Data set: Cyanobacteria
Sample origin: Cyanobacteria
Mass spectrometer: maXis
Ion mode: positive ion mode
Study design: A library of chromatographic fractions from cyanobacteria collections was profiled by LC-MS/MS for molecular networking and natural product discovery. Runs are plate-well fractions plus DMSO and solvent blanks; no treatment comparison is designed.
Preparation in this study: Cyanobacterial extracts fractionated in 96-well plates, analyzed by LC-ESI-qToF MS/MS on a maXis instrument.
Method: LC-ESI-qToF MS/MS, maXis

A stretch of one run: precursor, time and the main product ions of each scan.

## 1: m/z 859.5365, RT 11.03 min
158.9654 92
226.9483 259
227.9691 64
362.9155 87
431.1692 80
431.9214 71
438.4999 467
439.5078 216
440.5171 147
441.2959 999
442.3013 393
443.3088 90
455.3169 91
494.5594 77
515.8934 71
637.7736 65
857.5453 82
859.5314 375

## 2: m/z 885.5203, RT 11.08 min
226.9519 104
333.9920 44
455.3121 999
456.3162 162
457.3176 48
468.3629 45
471.2739 63
494.5625 50
533.2541 107
547.2695 44
548.2684 63
591.2681 46
606.2842 178
607.2915 268
608.2905 125
609.2599 76
815.5145 49
882.6385 51

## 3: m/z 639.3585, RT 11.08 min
158.9585 446
204.0371 269
228.1080 238
254.1134 259
267.1821 243
283.2614 999
284.2781 345
330.2032 259
354.2778 238
369.1399 243
404.9080 233
517.3858 223
595.4722 259
618.4001 243
636.3393 259
636.5309 233
637.3722 269
637.4592 320

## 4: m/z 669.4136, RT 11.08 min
174.9777 227
226.9518 999
253.1660 218
266.9707 232
280.0288 300
283.2628 518
301.7139 223
311.2966 554
325.2007 223
362.9163 318
370.9693 245
394.8863 218
534.3710 227
665.4352 377
666.4445 409
666.6053 227
667.4010 726
667.4932 372

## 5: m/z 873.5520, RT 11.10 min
158.9658 101
226.9520 273
315.1581 102
362.9244 119
430.9091 109
438.5054 326
439.5102 163
440.4900 101
441.2956 999
442.2948 230
455.3111 597
456.3182 202
533.2496 116
566.8709 95
592.2665 120
593.2724 302
594.2747 258
871.5693 162

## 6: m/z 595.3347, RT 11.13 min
158.9685 268
173.0749 278
197.1339 278
226.9560 999
245.1613 268
254.2942 288
277.2160 253
294.1249 417
325.0752 303
362.9280 343
391.9109 253
393.9617 258
441.3359 278
525.2841 477
562.8550 273
591.7543 288
592.9310 263
593.4672 398

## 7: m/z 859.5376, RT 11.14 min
145.0278 95
158.9638 93
172.1104 95
173.0775 91
218.9213 100
226.9494 318
265.9561 126
438.5034 434
441.2980 999
442.2966 316
494.5602 113
547.4192 85
631.5135 88
719.8553 151
726.5274 85
855.6728 93
857.6706 96
859.5351 306

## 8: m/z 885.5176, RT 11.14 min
158.9639 159
226.9494 436
455.3112 999
456.3114 464
465.3205 158
469.3520 112
471.3094 114
473.3199 159
494.5699 188
495.5721 238
547.2714 335
592.2722 117
593.2764 151
606.2845 221
607.2927 585
608.2941 315
609.2731 144
883.6088 216

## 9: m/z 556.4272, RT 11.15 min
103.0405 530
226.9518 554
254.2781 407
255.3007 392
336.9250 384
351.1948 400
373.2486 384
374.1755 384
376.2806 999
377.2793 846
380.2187 384
474.3376 400
493.3958 384
521.3390 392
552.5837 461
553.4025 384
553.9034 515
554.3600 630

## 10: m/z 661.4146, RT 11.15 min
116.0536 518
123.0775 518
153.0878 500
172.1181 925
185.1349 648
223.0961 648
226.9494 639
235.0987 509
252.8746 555
255.1354 509
301.2162 583
349.1987 990
349.2438 536
350.1995 759
392.2139 518
628.4338 527
659.2731 601
659.4828 999

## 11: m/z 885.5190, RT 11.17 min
217.0990 177
226.9510 521
362.9231 207
430.9162 157
441.2953 153
455.3149 874
456.3210 220
469.3289 144
494.5615 334
495.5660 207
547.2678 375
594.2700 166
606.2780 441
607.2880 999
608.2853 568
610.2758 138
815.5080 209
881.6815 162

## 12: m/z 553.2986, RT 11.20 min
123.1040 46
298.3411 61
376.2798 145
441.2142 99
459.2251 64
492.5345 46
497.2770 999
498.2823 255
500.3069 42
539.3145 49
550.4860 51
550.6286 122
551.0603 60
551.3542 259
551.4566 59
551.6310 125

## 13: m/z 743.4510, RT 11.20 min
175.9584 403
180.9169 403
217.1026 403
226.9511 999
301.1921 395
321.3337 425
324.3257 403
362.9391 410
402.9684 373
495.5593 470
538.8688 380
566.9165 403
605.8969 395
619.1519 410
741.4550 745
741.4935 589
741.5478 395
741.5900 515

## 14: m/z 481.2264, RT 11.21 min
184.8910 139
226.9618 114
243.1125 122
278.1872 125
280.0964 153
359.1248 117
373.1564 139
419.3993 131
439.1485 120
441.2977 999
441.3297 968
442.3017 393
442.3359 203
443.2883 122
443.3418 128
476.7587 120
478.3630 128
479.3207 156

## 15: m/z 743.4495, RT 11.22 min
134.0980 452
217.1012 682
218.1143 507
226.9557 999
271.1278 396
300.9502 547
315.2673 396
322.1649 436
402.9521 412
507.2619 428
573.0528 412
631.3821 452
632.3766 420
655.4861 602
740.2653 484
740.5060 444
741.4717 428
741.5637 515

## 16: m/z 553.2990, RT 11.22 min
122.0956 112
136.1135 133
255.2338 55
287.1444 59
376.2822 136
441.2204 75
442.2197 111
464.5208 66
487.3289 57
488.3836 68
497.2799 999
498.2809 359
499.2827 109
511.4737 57
519.3373 56
550.6276 419
551.3578 560
551.6320 238

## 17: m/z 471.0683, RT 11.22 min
116.0542 281
129.9899 121
158.9633 132
172.1126 427
173.1133 154
190.0172 132
199.0024 163
200.9481 121
226.9497 129
251.0500 154
303.1077 118
315.1543 241
347.1127 123
379.3189 149
429.3064 152
469.2534 196
469.3267 999
469.3747 208

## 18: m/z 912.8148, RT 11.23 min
147.0374 50
226.9527 127
419.3473 58
420.3528 52
421.3582 51
438.5019 63
441.3032 50
480.2486 51
493.5457 54
494.5640 999
495.5656 446
496.5658 119
560.1811 65
601.9312 65
813.5670 54
909.6410 85
909.7883 56
910.6631 54

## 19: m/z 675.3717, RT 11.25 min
119.0856 641
150.1286 977
167.1462 565
183.8752 543
191.0279 575
192.0936 706
235.1292 999
241.1034 717
264.1272 641
266.9673 575
306.2090 738
336.9214 543
370.1034 543
453.6696 619
640.4437 857
671.5193 760
673.4111 944
673.5267 847

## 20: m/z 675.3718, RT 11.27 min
129.9876 401
140.1079 394
151.0865 477
179.1096 469
197.2397 431
200.9573 424
226.9513 674
257.1029 462
263.1353 651
265.9587 999
455.1790 394
566.8781 409
660.5334 409
671.6603 401
672.4067 568
672.4650 409
673.4145 636
673.4963 598

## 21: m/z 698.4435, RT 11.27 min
119.0863 999
120.0917 241
158.9666 308
226.9485 874
243.9382 283
270.1393 250
275.2778 241
311.2984 387
362.9226 346
385.2990 262
430.9114 916
431.9147 379
498.9153 325
624.8674 262
653.4426 595
654.4411 246
696.5436 275
696.6431 246

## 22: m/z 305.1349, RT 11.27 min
231.0921 621
238.9056 609
303.1042 999
303.1374 719

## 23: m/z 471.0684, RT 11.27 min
116.0523 88
137.1401 92
172.1153 259
174.1126 94
181.1175 76
199.0685 81
226.9511 81
254.9700 81
268.9556 84
269.9890 76
270.9760 79
365.1518 84
386.2514 94
389.2169 81
403.1637 78
469.2736 99
469.3304 999
469.3828 140

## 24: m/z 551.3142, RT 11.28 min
107.9630 612
151.1339 587
226.9435 587
232.1276 674
265.1076 699
265.9621 637
270.2767 575
323.1727 637
418.9793 587
463.2196 575
464.5180 699
465.2661 737
481.2571 999
484.4038 649
520.8254 575
548.4062 936
548.6061 924
549.4496 699

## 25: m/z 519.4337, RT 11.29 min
130.9945 424
196.9996 342
226.9486 404
227.9575 329
243.9469 383
251.1186 342
381.2979 506
416.2474 335
441.2993 944
455.3153 602
503.3151 452
516.3700 465
516.4022 513
517.2720 534
517.2797 520
517.3663 602
517.4162 999
517.7926 383

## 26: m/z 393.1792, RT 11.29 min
158.9629 333
159.1114 429
226.9524 999
243.9321 376
262.9225 451
286.2653 387
335.2326 440
355.1805 419
359.2227 548
390.2541 526
391.1967 580
391.2519 505

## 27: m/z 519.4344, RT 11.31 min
226.9564 406
243.9461 309
270.3242 322
435.1955 335
438.2347 348
441.2939 528
453.2366 342
455.3137 425
455.3625 322
473.3855 296
477.3045 612
503.3066 438
510.3459 296
516.4147 438
517.1679 335
517.3013 329
517.3674 999
517.4264 941

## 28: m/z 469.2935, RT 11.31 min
116.0521 261
128.1390 274
129.9833 254
130.0037 324
172.1167 712
173.1247 274
202.1432 254
205.0872 299
255.1962 299
265.9588 999
286.0331 452
295.1393 293
361.2472 274
395.2146 293
453.2592 369
466.3087 331
466.5281 477
467.5336 509

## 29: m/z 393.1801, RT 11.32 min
149.0275 749
156.1765 732
158.9661 650
189.1163 683
199.1756 916
203.0352 916
226.9566 949
232.9837 782
284.3167 999
323.0946 683
324.8780 849
329.1052 866
329.1413 683
329.3904 966
334.0175 849
335.2368 749
390.2586 699
391.1198 766

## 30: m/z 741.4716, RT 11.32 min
117.0913 203
226.9503 999
227.9548 199
265.9608 398
297.2725 252
303.1984 195
362.9232 219
487.3026 203
581.4669 231
655.4888 524
656.4913 402
657.5035 276
674.3559 244
675.3534 219
720.5339 199
737.5098 244
738.5106 256
739.6281 199

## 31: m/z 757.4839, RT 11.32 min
122.0996 347
130.0945 333
135.0006 354
158.9661 347
223.1384 347
226.9530 680
235.1387 361
243.9364 595
265.9543 376
270.9809 369
337.2396 411
441.2947 461
485.2941 347
504.4170 361
534.4402 361
754.5671 510
755.4810 999
755.6829 631

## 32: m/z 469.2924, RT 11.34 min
135.1116 192
150.1249 208
150.1889 176
158.9620 163
172.1163 576
173.1152 154
226.9539 362
243.9387 160
265.9631 999
380.1378 170
403.1686 179
428.2357 176
466.1241 167
466.5355 420
467.1004 471
467.2407 384
467.2964 269
467.5286 679

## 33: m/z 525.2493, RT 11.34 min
254.2861 54
268.3026 65
312.3329 64
433.8768 44
439.1683 41
456.8838 45
485.4038 41
522.3109 68
522.3669 41
522.4896 45
522.5977 999
523.6010 599

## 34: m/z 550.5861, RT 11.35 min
130.1584 622
162.1323 585
182.1314 646
214.1196 694
243.1283 609
243.9387 999
281.9065 670
298.3422 975
306.3174 658
385.1543 597
401.1697 634
412.9748 585
465.2611 646
481.2592 914
485.3819 597
503.2496 889
521.3261 646
547.5918 585

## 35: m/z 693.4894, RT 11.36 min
101.0770 290
128.0721 542
151.1359 329
226.9543 419
311.2957 999
352.8978 363
381.3040 463
410.7463 301
420.8829 346
467.3478 513
468.3569 614
492.2794 313
513.3495 759
514.3600 391
528.2449 296
556.4828 368
690.5190 290
691.4972 737

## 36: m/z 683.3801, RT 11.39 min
150.1267 999
151.1314 390
174.1496 376
175.1356 335
213.1162 328
226.9515 506
242.9297 342
305.1622 349
320.8597 342
433.0025 335
579.4630 342
619.4493 342
655.4362 363
679.9126 383
680.4559 397
680.4952 719
681.2186 342
681.4964 814

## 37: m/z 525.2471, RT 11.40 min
130.0082 46
165.0918 45
187.0426 42
252.8792 53
270.3161 51
271.3183 48
312.1879 44
312.3226 44
325.2689 42
326.3509 62
340.3508 68
388.8502 77
476.9719 42
488.8329 42
492.5464 45
522.4907 76
522.5975 999
523.6005 481

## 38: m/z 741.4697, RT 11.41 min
70.8808 136
226.9501 308
430.9156 149
469.9301 119
474.9378 138
494.5616 159
569.4516 285
570.4586 140
608.9020 128
655.4916 999
656.4894 417
657.5060 330
712.3476 119
737.4993 123
737.6151 125
738.5179 151
739.4636 236
739.5284 281

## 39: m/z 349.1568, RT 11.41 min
129.9876 724
195.1191 594
218.1730 999
280.1182 622
331.2193 507
347.1494 536
347.3104 666

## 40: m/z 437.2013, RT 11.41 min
122.0940 316
149.0229 378
163.1494 273
169.1992 316
184.8917 385
214.2530 273
294.2780 279
300.9625 291
301.1400 490
349.1581 279
367.2114 279
371.1600 496
374.2801 354
394.2019 279
434.2867 385
435.2071 323
435.2909 999
435.3565 341

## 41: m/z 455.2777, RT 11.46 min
136.1080 136
218.0914 145
254.2851 127
256.2782 151
296.3439 145
325.1222 136
329.1453 127
330.1820 145
373.6993 133
385.1792 145
413.2568 136
416.2850 151
452.5198 999
453.1622 130
453.2293 157
453.2842 130
453.3698 148
453.5206 593

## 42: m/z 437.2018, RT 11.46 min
122.0975 244
165.0179 228
166.0905 239
205.1529 255
217.0819 228
232.9827 283
242.2813 389
265.1182 228
300.9649 372
335.2152 239
357.1563 250
372.1663 422
375.2698 361
434.2055 222
434.2828 999
434.3802 239
435.2532 233
435.2941 217

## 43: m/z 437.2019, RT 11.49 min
107.9717 436
121.0994 404
209.1908 381
278.2578 325
286.3067 341
300.9756 333
307.3321 349
317.2166 515
320.8819 341
321.8610 404
343.1777 468
370.2731 365
371.1660 579
374.2710 317
395.3618 412
434.2877 333
435.2098 904
435.2949 999

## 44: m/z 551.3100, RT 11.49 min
130.1631 476
185.0864 485
186.1245 504
254.2837 523
265.9614 485
268.2977 476
283.3278 504
285.1162 485
287.1643 570
320.7002 579
480.2942 485
485.2820 476
515.7953 560
548.3793 625
548.5176 719
548.6027 504
549.2975 523
549.4496 999

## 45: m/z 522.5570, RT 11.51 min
108.0794 338
184.8893 999
242.2825 360
254.1218 448
255.2830 338
268.3031 543
270.3127 463
282.3170 500
294.3207 360
312.3271 595
319.1634 374
340.3569 529
460.2981 448
483.3333 389
504.5396 360
519.4855 456
520.5877 764
520.8149 411

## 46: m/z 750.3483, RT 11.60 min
121.0947 53
158.9646 55
211.0647 54
226.9505 66
251.0935 57
325.0656 51
336.1185 54
470.3209 51
653.3185 70
664.9285 57
709.3812 999
709.6480 53
710.3848 541
711.3800 877
712.3807 234
713.3834 67
747.5524 69
747.5734 59

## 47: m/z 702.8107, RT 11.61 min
123.1018 114
158.9623 210
226.9524 804
265.9710 118
285.0691 110
349.9470 118
362.9246 376
430.9108 999
431.9224 120
441.3092 120
498.8997 210
566.8851 208
634.8615 112
698.9905 199
699.4946 249
700.0077 274
700.5743 141
700.6271 127

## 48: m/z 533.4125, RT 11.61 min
124.0661 203
135.0120 222
189.0778 236
200.9510 280
226.9515 932
265.9670 338
297.1659 203
311.0112 203
359.2228 241
362.9369 251
398.3588 468
457.3936 217
496.8134 251
497.4123 217
530.2990 463
531.2966 434
531.3707 999
531.4205 347

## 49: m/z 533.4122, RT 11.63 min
158.9681 656
184.8858 337
226.9506 999
227.9586 331
265.9584 355
294.9309 325
352.3571 509
353.3724 390
362.9357 284
376.1414 302
398.3598 645
399.3761 479
464.8879 325
530.8221 325
531.3399 496
531.5237 313
531.5706 302
531.8586 331

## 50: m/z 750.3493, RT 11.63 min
226.9518 42
653.3246 44
693.3400 88
694.3481 47
695.3484 74
709.3802 999
710.3839 486
711.3790 592
712.3825 312
713.3832 74
748.5184 46

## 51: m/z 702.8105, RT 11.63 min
158.9635 520
175.9634 139
226.9531 835
276.1605 120
322.3084 120
345.2774 122
362.9246 200
430.9153 999
498.9060 242
566.8840 211
662.4641 122
698.9953 280
699.3990 118
699.4866 274
699.5861 185
700.0042 118
700.4214 194
700.5663 152

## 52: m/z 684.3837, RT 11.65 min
209.0410 148
216.9383 159
226.9501 177
243.1286 201
243.9402 199
339.2781 228
349.1964 159
385.1585 143
394.2331 283
430.2118 999
431.2157 207
432.2101 260
433.2125 236
646.5002 162
681.3974 175
682.4844 244
682.6349 199
682.7042 215

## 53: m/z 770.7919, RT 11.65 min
147.1320 115
158.9621 226
163.1485 115
197.0839 117
219.1093 130
226.9514 999
329.1561 117
362.9262 303
413.2583 145
430.9127 299
457.3181 132
498.9018 354
566.8843 147
634.8784 209
702.8678 126
766.5512 199
767.5716 228
768.5453 158

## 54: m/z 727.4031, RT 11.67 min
106.9550 411
150.1267 483
226.9556 572
252.8713 403
253.1385 379
375.2479 387
414.3762 419
425.3504 443
441.3090 516
469.2751 483
494.5590 508
529.4908 362
641.3589 379
681.4393 371
685.4410 999
686.4370 419
725.5129 564
725.8278 443

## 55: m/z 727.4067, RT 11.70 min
136.1200 396
146.9321 531
201.0592 396
226.9493 436
275.1176 420
311.1917 452
339.2020 404
397.2318 420
454.1720 412
546.8304 404
549.3589 476
550.3508 404
654.4613 705
657.3936 428
685.4392 563
686.4427 999
724.4603 484
725.5063 824

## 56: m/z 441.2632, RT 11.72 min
107.9695 308
125.1124 265
155.1019 248
177.1108 286
179.1049 373
189.9958 297
228.2316 254
317.2067 275
338.0918 281
371.1641 999
372.1606 400
395.2784 275
397.2348 286
438.2359 804
438.5038 378
439.2423 335
439.3012 308
439.5063 453

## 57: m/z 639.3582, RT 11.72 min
128.0751 851
130.0515 500
226.9546 610
237.1169 500
283.2620 999
283.3215 472
311.2954 814
333.9525 509
334.1525 481
362.9171 897
371.1614 620
447.9025 472
456.3455 888
504.9405 472
635.5347 712
636.5518 500
637.3896 610
637.5092 527

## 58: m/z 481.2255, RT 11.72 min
155.0673 138
158.9604 141
194.1122 153
228.2739 150
267.1207 129
274.0587 150
307.2027 132
315.1624 174
328.2436 126
413.2502 132
433.3343 162
441.2985 999
442.3025 210
478.2833 219
478.5465 126
479.2677 321
479.3654 141
479.5440 294

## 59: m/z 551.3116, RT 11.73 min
65.9337 380
122.0954 350
130.1572 373
140.1060 395
151.0308 358
226.9529 716
265.9656 455
268.2991 425
282.3152 395
287.1604 410
298.3431 507
434.8848 388
481.2592 999
482.2665 350
518.3307 350
528.0623 358
549.3967 350
549.6100 455

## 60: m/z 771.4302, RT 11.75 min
122.1106 100
150.1297 102
158.9668 264
226.9518 999
290.9366 114
341.3109 108
353.2302 112
362.9284 196
379.9089 102
430.9115 351
443.3600 118
498.9008 172
514.7601 102
529.4753 112
566.8777 212
634.8817 108
702.8515 120
769.1643 104

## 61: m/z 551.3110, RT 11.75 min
130.1574 517
155.0695 396
191.0831 396
226.2509 448
258.0838 465
273.1303 439
282.3141 508
366.1150 405
381.1780 405
464.5114 568
465.5229 439
481.2607 999
519.8215 439
520.5842 405
548.5918 473
549.4354 482
549.5226 448
549.5907 568

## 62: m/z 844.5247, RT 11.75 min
139.0622 317
226.9534 999
243.9465 323
287.9749 338
419.9907 281
420.1008 271
427.2853 401
428.2841 359
445.2836 333
469.9202 302
490.2793 333
491.2839 271
535.2657 302
765.9708 286
777.9161 343
841.6138 271
841.6939 750
842.4897 286

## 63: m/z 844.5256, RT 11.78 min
158.9610 411
226.9524 588
300.9610 427
305.1796 342
355.2248 390
371.1647 326
378.3011 390
427.2820 817
430.9113 406
445.2960 411
489.2862 999
490.2813 342
566.8820 336
772.6310 358
775.6423 358
781.7104 363
841.6937 374
841.7738 363

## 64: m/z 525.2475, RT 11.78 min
226.2488 41
239.2364 48
252.8780 40
270.3111 58
282.3145 90
312.3254 100
327.0582 52
340.3557 93
450.5099 43
451.1394 44
456.3154 49
464.5142 72
470.5326 41
514.6650 52
522.5945 999
522.6713 43
523.4594 56
523.5989 542

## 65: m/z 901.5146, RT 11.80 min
226.9512 999
461.2333 333
494.5670 448
495.5683 256
515.2417 298
519.2289 301
520.2459 243
531.2419 263
550.2616 250
563.2590 410
564.2721 388
591.2583 833
592.2579 304
623.2895 628
624.2849 279
635.2904 343
661.2961 269
703.3422 240

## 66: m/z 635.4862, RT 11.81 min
128.0700 639
158.9636 106
226.9501 439
294.9376 77
362.9271 447
381.3098 87
382.3093 79
409.3414 508
410.3466 130
430.9175 501
455.3491 999
456.3518 481
498.9002 217
569.3104 97
617.4329 91
632.5946 137
633.5135 99
633.5876 114

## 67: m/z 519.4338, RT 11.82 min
90.9756 384
158.9670 719
161.0220 360
162.0740 407
226.9591 367
228.9622 360
243.9479 439
267.2797 439
270.3128 871
282.2806 424
286.9898 464
332.2164 415
368.1238 360
421.2188 367
474.3988 392
516.3274 367
517.3699 999
517.5105 823

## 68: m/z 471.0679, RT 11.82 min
116.0508 751
141.1274 342
172.1187 583
226.9536 469
234.9159 349
265.9638 671
268.0250 329
337.1371 376
337.9450 376
396.4217 342
404.1997 355
427.2758 335
468.5076 650
468.8425 349
469.2532 429
469.2852 999
469.3297 932
469.4760 362

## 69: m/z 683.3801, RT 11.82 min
108.0790 468
158.9664 495
175.9607 630
196.0989 504
215.1717 513
226.9519 999
284.1489 495
293.2112 459
342.2303 459
430.9237 477
455.2137 684
456.2192 549
510.2514 477
613.4919 585
680.4783 873
681.4097 621
681.4767 648
681.5239 630

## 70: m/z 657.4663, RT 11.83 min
150.0565 184
179.1792 114
204.9162 93
211.2354 96
301.1889 103
320.8611 119
352.2361 122
400.2575 98
431.3192 150
477.3290 999
478.3299 177
478.3990 96
488.8725 94
587.9613 100
597.5617 98
654.4858 143
655.3492 149
655.5151 170

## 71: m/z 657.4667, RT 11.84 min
150.0537 96
184.8853 126
195.1051 75
226.9521 99
237.7660 74
247.2179 77
252.8649 71
269.3289 73
322.2709 135
334.2168 73
352.1757 66
362.9274 91
376.2831 73
402.2613 70
477.3263 999
478.3343 243
494.2750 71
540.8835 69

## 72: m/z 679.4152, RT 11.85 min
122.0949 180
200.9508 246
226.9496 677
243.1339 180
311.3091 186
375.2443 252
376.2553 249
406.9474 239
455.2140 999
455.2673 205
456.2224 337
567.3454 202
568.3519 214
661.7046 173
676.4803 236
676.7586 173
677.4803 180
677.5217 224

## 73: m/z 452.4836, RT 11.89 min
136.1098 662
153.0516 571
153.1697 558
158.9656 545
185.0909 597
196.1095 623
226.2452 545
226.9550 674
228.2692 999
263.1189 558
269.8579 584
317.9681 532
351.1420 519
371.1661 597
391.2169 584
449.2850 584
450.3399 636
450.3786 558

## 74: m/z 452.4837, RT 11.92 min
136.1145 838
141.1247 645
155.1782 838
212.1584 629
230.2489 693
243.9361 742
247.0802 790
251.1246 645
270.3158 677
282.9555 935
320.8625 871
343.2424 999
349.1765 693
374.3135 709
385.1698 645
385.2599 854
413.2497 693
435.4434 677
